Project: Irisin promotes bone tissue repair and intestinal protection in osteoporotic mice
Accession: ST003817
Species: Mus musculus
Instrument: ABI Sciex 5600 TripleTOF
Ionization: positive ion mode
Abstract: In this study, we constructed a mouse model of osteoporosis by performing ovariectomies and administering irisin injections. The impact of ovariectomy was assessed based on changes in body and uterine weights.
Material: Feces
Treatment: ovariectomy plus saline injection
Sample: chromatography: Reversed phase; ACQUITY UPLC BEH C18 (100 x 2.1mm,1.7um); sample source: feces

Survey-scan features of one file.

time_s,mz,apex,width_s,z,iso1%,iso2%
73,176.1031,6.1e5,5,-,-,-
73,379.1714,3.8e6,9,-,-,-
73,144.0656,3.4e6,14,-,-,-
73,179.0817,2.2e6,4,-,-,-
73,204.1342,2.0e6,5,-,-,-
73,258.1088,2.0e6,7,-,-,-
73,338.1455,1.5e6,7,-,-,-
73,180.1365,1.5e6,4,-,-,-
73,258.0970,1.4e6,9,-,-,-
73,333.1484,1.4e6,3,-,-,-
73,100.0247,1.3e6,7,-,-,-
73,408.1983,1.1e6,5,-,-,-
73,417.1869,1.0e6,6,-,-,-
73,172.9772,1.0e6,5,-,-,-
73,191.0452,9.9e5,3,-,-,-
73,267.1449,9.2e5,3,-,-,-
73,304.1395,9.0e5,4,-,-,-
73,83.0381,8.5e5,11,-,-,-
73,253.0936,8.5e5,13,-,-,-
73,155.9743,6.5e5,3,-,-,-
73,100.0397,6.3e5,15,-,-,-
73,106.0502,6.1e5,4,-,-,-
74,154.0499,4.2e6,4,-,-,-
74,241.1549,3.5e6,19,-,-,-
74,269.1610,3.5e6,6,-,-,-
74,245.1611,2.3e6,5,-,-,-
74,202.1188,1.9e6,5,-,-,-
74,211.1442,1.5e6,5,-,-,-
74,186.1126,1.5e6,15,-,-,-
74,202.0712,1.4e6,6,-,-,-
74,200.0554,1.4e6,5,-,-,-
74,83.5364,1.1e6,7,-,-,-
74,156.1021,6.1e5,37,-,-,-
75,147.0441,5.4e6,5,-,-,-
75,200.1032,5.0e6,7,-,-,-
75,154.0863,4.8e6,5,-,-,-
75,87.0446,4.8e6,7,-,-,-
75,190.0712,4.4e6,6,-,-,-
75,268.0933,2.7e6,4,-,-,-
75,248.1133,2.7e6,8,-,-,-
75,122.0238,2.5e6,10,-,-,-
75,143.1179,1.5e6,8,-,-,-
75,506.1873,1.3e6,5,-,-,-
75,129.1276,1.1e6,58,-,-,-
75,205.1186,5.6e6,5,-,-,-
75,91.0547,4.5e6,7,-,-,-
75,95.0496,2.8e6,7,-,-,-
75,98.0605,1.1e6,55,-,-,-
75,122.0684,7.1e5,58,-,-,-
75,371.1453,6.2e5,3,-,-,-
76,233.1499,4.0e6,11,-,-,-
77,274.1035,2.1e6,7,-,-,-
77,135.0917,1.8e6,6,-,-,-
77,142.0863,1.6e6,7,-,-,-
77,236.1496,1.5e6,7,-,-,-
77,112.0321,1.3e6,9,-,-,-
77,168.0293,1.2e6,9,-,-,-
77,83.0861,9.0e5,50,-,-,-
77,169.6074,8.3e5,9,-,-,-
77,266.0887,7.7e5,5,-,-,-
77,142.0975,4.6e6,5,-,-,-
77,172.1082,3.0e6,7,-,-,-
77,256.0931,2.4e6,8,-,-,-
77,267.1342,1.5e6,9,-,-,-
77,232.1295,1.3e6,8,-,-,-
77,260.1609,1.2e6,7,-,-,-
77,321.2024,1.1e6,11,-,-,-
77,160.1444,9.5e5,4,-,-,-
77,184.6186,8.7e5,5,-,-,-
77,124.0758,6.2e5,5,-,-,-
78,159.1493,3.5e6,5,-,-,-
78,266.1866,2.7e6,8,-,-,-
78,272.1244,1.8e6,5,-,-,-
78,300.1445,1.7e6,6,-,-,-
78,318.1664,1.5e6,13,-,-,-
78,257.1498,1.4e6,29,-,-,-
78,323.1829,1.4e6,7,-,-,-
78,297.1448,1.3e6,10,-,-,-
78,108.5129,1.3e6,9,-,-,-
78,144.9822,1.1e6,10,-,-,-
78,346.0914,1.0e6,3,-,-,-
78,117.5181,9.6e5,9,-,-,-
78,259.0929,8.7e5,4,-,-,-
78,228.0505,6.9e5,4,-,-,-
78,400.2084,6.4e5,5,-,-,-
79,182.0301,3.7e6,10,-,-,-
79,221.0923,2.2e6,5,-,-,-
79,120.0208,2.1e6,10,-,-,-
79,187.0090,1.3e6,10,-,-,-
79,252.0730,1.3e6,6,-,-,-
79,193.0974,8.9e5,11,-,-,-
79,213.9799,6.4e6,9,-,-,-
79,259.0302,5.6e6,7,1,13,14
79,132.0965,3.3e6,4,-,-,-
79,314.1238,3.2e6,12,-,-,-
79,226.1553,2.0e6,9,-,-,-
79,129.0261,1.2e6,11,-,-,-
79,255.0065,1.1e6,9,-,-,-
79,233.1084,1.1e6,8,-,-,-
79,261.1812,9.1e5,7,-,-,-
79,187.0605,7.0e5,9,-,-,-
79,248.1325,6.8e5,18,-,-,-
79,388.2082,6.6e5,8,-,-,-
79,238.1554,6.4e5,5,-,-,-
79,125.0711,6.3e5,16,-,-,-
79,393.0347,6.0e5,5,-,-,-
80,275.0078,5.4e6,7,-,-,-
80,260.1972,2.9e6,6,-,-,-
80,202.1440,2.3e6,6,-,-,-
80,198.0076,2.2e6,15,-,-,-
80,129.1025,1.6e6,9,-,-,-
80,132.0946,1.5e6,11,-,-,-
80,279.0295,1.2e6,8,-,-,-
80,170.0926,1.1e6,5,-,-,-
80,497.1982,1.0e6,6,-,-,-
80,99.0842,6.7e5,7,-,-,-
81,132.0969,5.3e6,9,-,-,-
81,178.0898,2.9e6,6,-,-,-
81,281.0251,2.1e6,7,-,-,-
81,206.0848,1.8e6,6,-,-,-
81,198.1604,1.5e6,7,-,-,-
81,422.2500,1.2e6,13,-,-,-
81,234.1340,1.2e6,18,-,-,-
81,87.0940,1.1e6,11,-,-,-
81,156.9809,1.1e6,10,-,-,-
81,137.1325,1.1e6,65,-,-,-
81,176.1284,1.0e6,6,-,-,-
81,289.0409,9.2e5,7,-,-,-
81,243.0979,9.2e5,14,-,-,-
81,218.9590,8.9e5,9,-,-,-
81,153.0127,8.1e5,5,-,-,-
81,307.9827,7.7e5,5,-,-,-
81,228.1709,7.5e5,4,-,-,-
81,414.1982,7.4e5,9,-,-,-
81,289.9722,7.0e5,7,-,-,-
81,253.1186,6.6e5,20,-,-,-
81,347.1816,6.4e5,5,-,-,-
81,375.1765,6.1e5,7,-,-,-
81,129.0661,1.9e6,7,-,-,-
81,276.1084,1.8e6,10,-,-,-
81,198.1127,1.3e6,8,-,-,-
81,255.0978,8.5e5,8,-,-,-
81,288.1556,8.4e5,12,-,-,-
81,179.6206,8.1e5,11,-,-,-
81,276.1567,7.9e5,6,-,-,-
81,183.1130,6.8e5,15,-,-,-
81,297.1629,6.7e5,16,-,-,-
81,135.1170,6.5e5,34,-,-,-
81,143.0815,6.2e5,5,-,-,-
82,181.0090,1.7e6,11,-,-,-
82,294.1193,1.2e6,8,-,-,-
82,271.2635,9.6e5,33,-,-,-
82,272.1607,9.4e5,7,-,-,-
82,305.0182,7.3e5,6,-,-,-
82,304.1870,6.1e5,3,-,-,-
83,221.1539,4.5e6,88,-,-,-
83,117.0548,2.2e6,11,-,-,-
83,445.1205,1.8e6,48,1,33,-
83,156.1384,1.7e6,7,-,-,-
83,337.1606,1.4e6,13,-,-,-
83,113.0600,1.3e6,49,-,-,-
83,355.0704,1.2e6,61,-,-,-
83,365.1713,8.7e5,7,-,-,-
83,232.0455,7.9e5,9,-,-,-
83,270.0647,6.6e5,5,-,-,-
83,196.0971,5.5e6,7,1,11,-
83,143.0340,1.6e6,109,-,-,-
83,81.0341,1.3e6,12,-,-,-
83,309.1448,1.0e6,10,-,-,-
83,169.0496,9.6e5,9,-,-,-
83,264.1015,6.6e5,4,-,-,-
83,422.2137,6.4e5,11,-,-,-
84,136.0618,5.5e6,7,-,-,-
84,269.0884,4.1e6,6,-,-,-
84,287.0743,6.1e5,4,-,-,-
85,185.0923,5.9e6,22,-,-,-
85,113.0712,1.9e6,12,-,-,-
85,395.2029,1.9e6,17,-,-,-
85,198.0875,1.3e6,8,-,-,-
85,250.0937,8.1e5,3,-,-,-
85,303.1662,6.1e5,18,-,-,-
85,240.1345,3.3e6,7,-,-,-
85,294.1690,1.7e6,8,-,-,-
85,396.1873,1.0e6,40,-,-,-
85,291.1918,9.2e5,12,-,-,-
85,207.0801,8.1e5,7,-,-,-
85,314.2076,6.8e5,6,-,-,-
85,99.0841,6.7e5,9,-,-,-
86,294.1722,2.5e6,14,-,-,-
86,409.1820,2.5e6,15,1,16,-
86,288.2034,2.4e6,7,-,-,-
86,217.1548,2.3e6,7,-,-,-
86,103.0393,1.8e6,13,-,-,-
86,156.1132,1.5e6,7,-,-,-
86,270.1340,1.3e6,7,-,-,-
86,316.1374,1.2e6,15,-,-,-
86,294.1772,1.0e6,16,-,-,-
86,519.1395,8.8e5,34,-,-,-
86,210.0764,8.5e5,12,-,-,-
86,312.1556,7.4e5,5,-,-,-
